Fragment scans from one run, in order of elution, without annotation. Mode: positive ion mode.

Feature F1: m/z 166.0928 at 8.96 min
83.058 ... 5
84.026 ... 3
107.048 ... 3
123.093 ... 3
124.086 ... 100
125.069 ... 8
126.065 ... 3
148.053 ... 3
148.089 ... 5
149.072 ... 5

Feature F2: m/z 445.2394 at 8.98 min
192.115 ... 11
256.097 ... 9
263.959 ... 10
298.958 ... 9
315.087 ... 11
331.948 ... 14
399.231 ... 11
443.267 ... 14
443.336 ... 100
445.240 ... 85

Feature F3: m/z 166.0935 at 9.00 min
83.060 ... 2
111.088 ... 1
123.070 ... 2
124.064 ... 3
124.087 ... 57
125.083 ... 8
126.076 ... 2
148.088 ... 6
151.009 ... 1
166.097 ... 100

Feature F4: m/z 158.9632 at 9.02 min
90.976 ... 100
132.055 ... 6

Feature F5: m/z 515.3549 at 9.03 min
87.042 ... 10
133.088 ... 7
140.974 ... 6
169.044 ... 7
184.887 ... 10
185.893 ... 7
195.975 ... 13
226.941 ... 7
332.932 ... 10
515.360 ... 100

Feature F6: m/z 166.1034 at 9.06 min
81.038 ... 5
84.045 ... 7
107.060 ... 6
121.970 ... 4
123.091 ... 5
124.087 ... 100
125.070 ... 6
125.089 ... 8
148.087 ... 5
149.072 ... 4

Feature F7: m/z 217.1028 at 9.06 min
80.948 ... 14
136.095 ... 5
148.087 ... 5
149.068 ... 7
157.027 ... 4
160.069 ... 4
176.086 ... 9
178.129 ... 4
217.104 ... 100

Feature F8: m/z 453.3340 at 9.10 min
80.949 ... 32
182.062 ... 24
184.883 ... 44
187.033 ... 100
216.929 ... 45
239.162 ... 25
283.120 ... 25
284.813 ... 28
395.235 ... 24
451.371 ... 30

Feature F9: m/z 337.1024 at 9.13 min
125.022 ... 2
152.007 ... 4
169.038 ... 3
173.072 ... 3
181.082 ... 2
277.154 ... 3
335.182 ... 5
335.221 ... 2
335.263 ... 3
337.103 ... 100

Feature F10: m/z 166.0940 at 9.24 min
83.061 ... 3
107.061 ... 6
108.057 ... 2
122.066 ... 2
123.096 ... 3
124.086 ... 75
125.069 ... 3
125.089 ... 2
148.087 ... 15
166.097 ... 100

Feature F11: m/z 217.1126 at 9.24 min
80.947 ... 100
90.975 ... 100
91.046 ... 26
135.076 ... 24
148.079 ... 43
148.934 ... 39
148.969 ... 23
149.078 ... 29
192.001 ... 25
200.100 ... 28

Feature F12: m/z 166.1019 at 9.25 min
83.062 ... 9
84.044 ... 8
124.087 ... 100
125.068 ... 4
125.089 ... 7
126.102 ... 3
148.088 ... 7
149.074 ... 3
150.066 ... 3
151.013 ... 3

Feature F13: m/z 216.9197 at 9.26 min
80.948 ... 100
82.942 ... 28
90.975 ... 47
137.050 ... 19
160.086 ... 11
171.979 ... 18
175.100 ... 21
176.125 ... 12
176.139 ... 22

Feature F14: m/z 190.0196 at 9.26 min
87.976 ... 100
104.010 ... 63
105.001 ... 88
108.054 ... 45
124.087 ... 32
129.130 ... 33
147.012 ... 61
148.003 ... 33
165.966 ... 36
173.082 ... 33

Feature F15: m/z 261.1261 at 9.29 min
88.982 ... 5
90.975 ... 18
91.980 ... 7
126.027 ... 22
158.962 ... 5
191.130 ... 6
203.038 ... 7
220.127 ... 5
221.128 ... 6
261.129 ... 100

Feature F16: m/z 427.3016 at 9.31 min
90.975 ... 78
108.984 ... 13
158.959 ... 12
165.090 ... 11
226.951 ... 56
258.014 ... 10
293.139 ... 10
425.212 ... 19
425.288 ... 11
427.306 ... 100

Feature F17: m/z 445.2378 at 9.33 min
126.031 ... 8
147.015 ... 8
181.079 ... 8
243.069 ... 8
263.957 ... 9
331.941 ... 12
442.292 ... 8
443.226 ... 12
443.335 ... 91
445.241 ... 100

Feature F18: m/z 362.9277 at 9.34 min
90.973 ... 24
126.028 ... 8
158.965 ... 30
194.076 ... 6
219.103 ... 8
226.952 ... 100
233.077 ... 7
295.153 ... 7
361.145 ... 31
361.230 ... 9

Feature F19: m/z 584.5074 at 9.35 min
157.123 ... 10
195.970 ... 12
226.946 ... 8
267.276 ... 10
331.943 ... 10
494.890 ... 13
537.315 ... 9
582.370 ... 100
582.865 ... 44
584.511 ... 37

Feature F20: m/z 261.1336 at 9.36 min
90.976 ... 32
113.059 ... 8
126.029 ... 8
132.099 ... 7
137.096 ... 6
173.106 ... 8
179.082 ... 13
189.085 ... 9
216.031 ... 9
261.131 ... 100

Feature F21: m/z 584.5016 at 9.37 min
172.033 ... 16
195.969 ... 35
226.951 ... 28
368.946 ... 28
399.930 ... 16
494.900 ... 17
581.266 ... 18
582.366 ... 100
582.869 ... 62
584.508 ... 54

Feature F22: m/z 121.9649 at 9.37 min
79.051 ... 9
95.052 ... 20
121.965 ... 100

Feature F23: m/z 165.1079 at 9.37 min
81.035 ... 4
83.056 ... 5
84.040 ... 3
111.093 ... 4
124.086 ... 100
125.054 ... 3
125.073 ... 9
148.087 ... 15
149.067 ... 7
165.108 ... 22

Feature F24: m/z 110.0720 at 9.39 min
94.064 ... 4
110.071 ... 100

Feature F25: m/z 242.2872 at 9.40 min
97.093 ... 6
107.954 ... 6
151.980 ... 8
160.009 ... 9
161.107 ... 8
184.892 ... 7
201.063 ... 8
206.149 ... 6
222.026 ... 8
242.283 ... 100

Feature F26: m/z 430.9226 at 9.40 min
90.976 ... 20
158.965 ... 14
184.890 ... 11
191.006 ... 15
226.949 ... 100
227.953 ... 12
397.217 ... 11
428.313 ... 18
429.279 ... 39
429.319 ... 30

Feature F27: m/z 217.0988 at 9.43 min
80.947 ... 84
82.945 ... 39
84.043 ... 24
87.979 ... 29
90.977 ... 100
148.006 ... 36
148.938 ... 21
149.072 ... 32
165.994 ... 26
189.138 ... 26

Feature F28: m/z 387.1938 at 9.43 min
168.038 ... 9
169.029 ... 15
190.901 ... 9
216.924 ... 18
255.121 ... 14
341.195 ... 10
350.815 ... 8
385.179 ... 10
385.274 ... 19
387.197 ... 100

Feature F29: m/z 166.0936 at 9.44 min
84.055 ... 2
107.061 ... 5
123.091 ... 3
124.087 ... 99
125.085 ... 4
139.099 ... 2
148.087 ... 7
149.069 ... 3
166.096 ... 100

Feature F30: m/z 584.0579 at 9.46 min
184.891 ... 16
195.970 ... 22
226.951 ... 22
317.882 ... 16
371.934 ... 16
399.938 ... 26
581.287 ... 29
581.347 ... 16
582.366 ... 100
584.064 ... 22

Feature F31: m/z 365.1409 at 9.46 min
90.977 ... 35
113.058 ... 15
155.069 ... 15
158.962 ... 100
168.036 ... 15
170.031 ... 15
226.948 ... 66
293.151 ... 16
311.353 ... 16
363.192 ... 32

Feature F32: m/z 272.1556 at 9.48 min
135.004 ... 22
135.079 ... 15
148.087 ... 58
149.070 ... 26
191.104 ... 12
214.217 ... 12
218.167 ... 12
230.138 ... 100
231.124 ... 25
270.278 ... 34

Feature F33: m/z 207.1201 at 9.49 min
97.021 ... 7
124.085 ... 17
125.088 ... 7
148.087 ... 30
150.066 ... 25
150.103 ... 7
165.075 ... 10
165.113 ... 42
166.096 ... 14
207.123 ... 100

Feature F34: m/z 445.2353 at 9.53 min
135.003 ... 7
138.065 ... 8
180.069 ... 7
195.970 ... 10
255.122 ... 10
255.139 ... 8
399.234 ... 13
443.229 ... 14
443.327 ... 33
445.241 ... 100

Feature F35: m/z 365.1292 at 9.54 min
81.067 ... 35
90.977 ... 100
153.167 ... 30
158.967 ... 67
226.954 ... 48
296.885 ... 30
305.109 ... 32
307.193 ... 43
363.182 ... 90
363.215 ... 50

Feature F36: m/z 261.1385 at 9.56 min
87.977 ... 18
88.051 ... 20
90.977 ... 100
126.026 ... 89
147.013 ... 21
158.964 ... 42
177.113 ... 29
179.102 ... 18
191.901 ... 29
194.126 ... 19

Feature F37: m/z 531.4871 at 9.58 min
90.975 ... 16
131.037 ... 7
158.963 ... 19
226.953 ... 45
235.955 ... 9
361.207 ... 6
368.953 ... 7
529.377 ... 11
529.460 ... 7
531.485 ... 100

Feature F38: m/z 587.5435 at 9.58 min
80.948 ... 11
87.977 ... 8
195.972 ... 9
226.949 ... 12
263.950 ... 9
322.141 ... 8
584.390 ... 12
584.735 ... 9
585.295 ... 8
587.549 ... 100

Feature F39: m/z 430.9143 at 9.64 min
90.976 ... 14
119.085 ... 10
158.963 ... 15
226.951 ... 100
227.953 ... 12
428.307 ... 13
429.214 ... 15
429.276 ... 25
429.320 ... 11
429.379 ... 16

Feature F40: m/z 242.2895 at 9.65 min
85.103 ... 69
87.973 ... 37
114.138 ... 33
142.157 ... 61
161.081 ... 41
173.991 ... 100
175.032 ... 45
201.141 ... 43
224.101 ... 37

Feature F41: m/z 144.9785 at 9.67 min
121.966 ... 100
122.970 ... 3
123.960 ... 3
131.963 ... 13

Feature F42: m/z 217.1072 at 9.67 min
80.947 ... 33
90.978 ... 13
135.080 ... 3
150.997 ... 3
173.986 ... 4
175.085 ... 5
176.107 ... 3
189.146 ... 4
217.106 ... 100

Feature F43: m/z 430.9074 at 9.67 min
90.979 ... 14
158.964 ... 29
226.954 ... 100
235.137 ... 8
360.976 ... 8
399.170 ... 8
428.307 ... 13
429.215 ... 14
429.285 ... 35
429.320 ... 35

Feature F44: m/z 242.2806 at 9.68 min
85.099 ... 14
90.974 ... 11
107.967 ... 11
124.088 ... 6
173.076 ... 6
173.991 ... 8
179.110 ... 6
184.890 ... 6
213.985 ... 12
242.284 ... 100

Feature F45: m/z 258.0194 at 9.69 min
87.978 ... 20
90.976 ... 100
104.010 ... 8
147.012 ... 8
148.006 ... 6
155.957 ... 7
160.088 ... 5
162.067 ... 6
190.012 ... 7
199.093 ... 8

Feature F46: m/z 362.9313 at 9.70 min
87.979 ... 8
90.975 ... 64
105.033 ... 8
117.125 ... 11
158.964 ... 64
175.085 ... 9
226.950 ... 100
233.025 ... 12
313.223 ... 10
361.154 ... 22

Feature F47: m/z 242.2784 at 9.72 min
87.977 ... 42
90.977 ... 100
106.950 ... 55
107.967 ... 97
149.107 ... 57
172.982 ... 50
197.102 ... 48
198.192 ... 45
201.026 ... 42
213.982 ... 83

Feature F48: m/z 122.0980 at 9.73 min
80.938 ... 24
103.953 ... 24
105.053 ... 33
122.095 ... 100

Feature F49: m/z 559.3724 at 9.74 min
87.041 ... 8
90.975 ... 8
158.963 ... 13
170.031 ... 8
226.953 ... 27
423.250 ... 51
424.247 ... 9
515.308 ... 9
557.365 ... 8
559.377 ... 100

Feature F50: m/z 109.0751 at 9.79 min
86.423 ... 7
109.077 ... 100

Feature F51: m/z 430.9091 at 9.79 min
90.975 ... 21
158.964 ... 38
175.061 ... 8
226.925 ... 7
226.952 ... 100
294.936 ... 8
367.060 ... 10
428.306 ... 11
429.276 ... 43
429.322 ... 18

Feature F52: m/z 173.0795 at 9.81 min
130.063 ... 12
173.080 ... 100

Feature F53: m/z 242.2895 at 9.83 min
85.100 ... 60
90.959 ... 40
90.978 ... 42
107.969 ... 100
158.963 ... 45
173.978 ... 79
176.029 ... 53
184.063 ... 49
186.066 ... 49
195.971 ... 94

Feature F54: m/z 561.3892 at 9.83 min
90.977 ... 10
226.962 ... 15
264.270 ... 16
425.263 ... 70
426.270 ... 11
551.969 ... 12
559.378 ... 100
559.518 ... 83
559.883 ... 15
561.395 ... 17

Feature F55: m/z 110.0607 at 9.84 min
77.998 ... 100
97.011 ... 87

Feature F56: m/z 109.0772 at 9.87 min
93.055 ... 5
98.952 ... 7
109.076 ... 100

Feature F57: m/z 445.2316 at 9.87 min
101.070 ... 9
172.981 ... 8
195.010 ... 8
206.894 ... 8
315.173 ... 10
387.194 ... 10
399.931 ... 9
400.238 ... 12
443.240 ... 14
443.340 ... 100

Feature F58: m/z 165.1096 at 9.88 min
84.043 ... 3
110.084 ... 4
123.078 ... 6
124.086 ... 100
125.071 ... 9
125.084 ... 11
147.091 ... 4
148.086 ... 14
149.077 ... 6
165.112 ... 57

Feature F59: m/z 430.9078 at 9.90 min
90.975 ... 27
123.040 ... 9
147.002 ... 6
190.030 ... 8
226.954 ... 100
348.972 ... 9
387.205 ... 7
389.169 ... 7
428.308 ... 19
429.284 ... 29

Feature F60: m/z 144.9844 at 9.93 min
121.966 ... 100
131.961 ... 16
144.982 ... 24

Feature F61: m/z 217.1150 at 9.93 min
80.947 ... 100
82.947 ... 39
90.974 ... 31
91.968 ... 27
125.071 ... 23
148.934 ... 39
148.984 ... 17

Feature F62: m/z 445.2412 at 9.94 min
90.978 ... 8
106.952 ... 6
123.122 ... 5
226.948 ... 10
232.108 ... 6
263.959 ... 7
399.241 ... 9
443.283 ... 16
443.335 ... 50
445.240 ... 100

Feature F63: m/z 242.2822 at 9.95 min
90.975 ... 7
106.954 ... 8
107.967 ... 10
122.057 ... 4
130.065 ... 7
195.968 ... 6
200.124 ... 5
209.124 ... 5
223.137 ... 5
242.283 ... 100

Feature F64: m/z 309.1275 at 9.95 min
80.946 ... 7
203.011 ... 10
226.953 ... 8
233.050 ... 8
236.094 ... 7
263.013 ... 8
263.959 ... 8
266.141 ... 7
270.277 ... 8
309.130 ... 100

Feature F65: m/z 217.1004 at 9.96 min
80.949 ... 12
82.946 ... 6
84.045 ... 4
90.974 ... 15
137.090 ... 4
148.009 ... 4
148.088 ... 3
167.201 ... 4
189.117 ... 4
217.104 ... 100

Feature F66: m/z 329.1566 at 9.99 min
90.977 ... 26
123.043 ... 6
158.964 ... 17
165.114 ... 5
189.122 ... 6
197.081 ... 8
207.134 ... 6
293.238 ... 5
327.226 ... 7
329.158 ... 100

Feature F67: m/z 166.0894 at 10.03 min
81.050 ... 3
83.061 ... 4
84.046 ... 3
107.059 ... 3
123.089 ... 7
124.086 ... 100
125.081 ... 16
148.089 ... 10

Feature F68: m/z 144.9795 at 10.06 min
85.039 ... 5
121.966 ... 100
123.965 ... 6
131.960 ... 11
144.983 ... 35

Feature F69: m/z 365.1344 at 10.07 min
90.975 ... 41
129.955 ... 6
158.964 ... 29
226.950 ... 45
277.175 ... 6
286.019 ... 7
299.132 ... 7
363.186 ... 14
363.245 ... 13
365.136 ... 100

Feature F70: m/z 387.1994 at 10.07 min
80.949 ... 8
101.071 ... 7
168.034 ... 7
169.035 ... 13
341.198 ... 10
385.176 ... 6
385.233 ... 7
385.253 ... 11
385.298 ... 9
387.203 ... 100

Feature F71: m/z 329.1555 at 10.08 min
90.975 ... 16
109.071 ... 7
137.054 ... 6
158.965 ... 8
161.013 ... 6
165.116 ... 6
190.974 ... 7
207.125 ... 12
255.119 ... 8
329.156 ... 100

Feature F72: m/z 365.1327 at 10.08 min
90.974 ... 51
95.087 ... 10
158.963 ... 19
159.966 ... 7
184.895 ... 16
226.951 ... 100
228.947 ... 9
251.128 ... 9
298.971 ... 8
363.177 ... 13

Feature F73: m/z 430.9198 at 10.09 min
90.977 ... 28
158.964 ... 14
163.075 ... 6
226.951 ... 100
227.034 ... 6
259.010 ... 6
362.918 ... 5
392.990 ... 6
428.299 ... 20
429.285 ... 54

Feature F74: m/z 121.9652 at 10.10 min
79.047 ... 14
83.059 ... 30
121.965 ... 100

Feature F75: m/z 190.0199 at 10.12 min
87.976 ... 23
104.007 ... 100
104.040 ... 7
105.003 ... 36
124.075 ... 8
131.061 ... 6
147.015 ... 13
147.074 ... 10
148.011 ... 11
148.078 ... 8

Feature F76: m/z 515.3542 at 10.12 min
174.958 ... 8
177.085 ... 8
195.969 ... 13
218.924 ... 10
226.957 ... 12
235.957 ... 11
279.983 ... 10
457.100 ... 12
513.505 ... 9
515.354 ... 100

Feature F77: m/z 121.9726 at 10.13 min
108.091 ... 100

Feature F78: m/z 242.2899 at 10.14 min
85.104 ... 82
107.966 ... 100
125.080 ... 35
134.076 ... 54
160.081 ... 68
172.977 ... 47
173.986 ... 43
194.985 ... 38
195.971 ... 69
202.089 ... 43

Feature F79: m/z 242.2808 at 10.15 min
87.975 ... 5
90.975 ... 12
100.117 ... 6
107.965 ... 4
161.973 ... 6
162.094 ... 5
170.977 ... 5
182.078 ... 5
187.117 ... 5
242.283 ... 100

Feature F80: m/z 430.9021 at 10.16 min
90.977 ... 23
158.942 ... 6
158.964 ... 32
226.952 ... 100
294.939 ... 9
361.014 ... 5
428.310 ... 20
429.208 ... 6
429.283 ... 23
429.322 ... 22

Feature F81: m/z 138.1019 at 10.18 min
80.948 ... 3
110.081 ... 4
115.962 ... 3
121.077 ... 5
138.101 ... 100

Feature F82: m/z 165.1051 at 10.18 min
83.058 ... 12
84.042 ... 6
123.090 ... 8
124.086 ... 100
125.069 ... 7
125.088 ... 11
137.092 ... 5
139.101 ... 4
148.084 ... 12
150.079 ... 4

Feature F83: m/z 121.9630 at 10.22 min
79.056 ... 11
107.074 ... 7
121.967 ... 100

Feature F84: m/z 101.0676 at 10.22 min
83.085 ... 13
101.070 ... 100

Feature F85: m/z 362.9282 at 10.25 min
90.942 ... 5
90.976 ... 20
101.865 ... 5
149.095 ... 5
158.963 ... 58
170.028 ... 5
181.202 ... 7
213.117 ... 5
226.951 ... 100
361.144 ... 28

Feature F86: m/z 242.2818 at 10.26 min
85.102 ... 5
107.965 ... 7
131.090 ... 5
152.965 ... 4
154.100 ... 5
155.176 ... 5
162.107 ... 4
173.112 ... 4
213.087 ... 5
242.284 ... 100

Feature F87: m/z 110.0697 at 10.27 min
92.045 ... 11
110.071 ... 100

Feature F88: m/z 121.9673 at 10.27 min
80.047 ... 11
81.044 ... 8
82.068 ... 20
121.966 ... 100

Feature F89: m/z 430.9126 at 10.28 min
135.006 ... 8
158.963 ... 36
169.031 ... 10
226.952 ... 100
239.140 ... 8
242.263 ... 8
295.896 ... 10
428.312 ... 33
429.290 ... 18
429.339 ... 16

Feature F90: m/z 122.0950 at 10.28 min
83.058 ... 15
94.064 ... 6
122.095 ... 100

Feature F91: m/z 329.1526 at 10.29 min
90.976 ... 86
158.960 ... 100
165.115 ... 31
190.970 ... 29
195.969 ... 29
217.887 ... 32
255.113 ... 33
288.113 ... 41
299.119 ... 26
327.153 ... 38

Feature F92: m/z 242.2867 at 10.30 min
87.976 ... 9
96.039 ... 7
107.966 ... 5
173.990 ... 19
174.914 ... 7
184.890 ... 9
195.965 ... 8
213.989 ... 6
228.791 ... 7
242.286 ... 100

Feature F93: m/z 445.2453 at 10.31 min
90.974 ... 14
197.071 ... 15
226.951 ... 27
331.948 ... 26
399.926 ... 21
400.234 ... 15
442.395 ... 15
443.296 ... 43
443.324 ... 33
445.242 ... 100

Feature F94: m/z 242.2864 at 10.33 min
90.972 ... 8
102.884 ... 8
107.968 ... 6
143.078 ... 6
158.053 ... 6
158.961 ... 7
175.032 ... 5
195.969 ... 18
201.145 ... 7
242.287 ... 100

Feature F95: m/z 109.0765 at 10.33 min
108.077 ... 12
109.077 ... 100

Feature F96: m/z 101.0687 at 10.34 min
83.087 ... 6
84.087 ... 1
101.070 ... 100

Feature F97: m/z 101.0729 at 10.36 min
83.084 ... 6
101.070 ... 100

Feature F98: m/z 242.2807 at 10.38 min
85.103 ... 10
107.967 ... 6
132.085 ... 4
172.982 ... 5
173.112 ... 4
174.104 ... 5
175.028 ... 5
178.162 ... 5
201.117 ... 4
242.283 ... 100

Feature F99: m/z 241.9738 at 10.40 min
107.965 ... 58
171.076 ... 61
175.033 ... 77
184.084 ... 71
198.103 ... 100
202.142 ... 81
213.981 ... 58
224.082 ... 55
225.113 ... 87
226.144 ... 58

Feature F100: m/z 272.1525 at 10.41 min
122.959 ... 12
132.992 ... 9
135.003 ... 11
148.086 ... 22
225.036 ... 12
230.142 ... 63
231.138 ... 17
232.125 ... 21
270.276 ... 39
272.150 ... 100

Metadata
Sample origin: Homo sapiens
MS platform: impact
Sample: clinical group: healthy; method: C18 reverse phase, ESI positive, Maxis Impact HD; extract: ethanol-water (9:1); material: feces; time: day 12
Project: Malawi Legume Study
Accession: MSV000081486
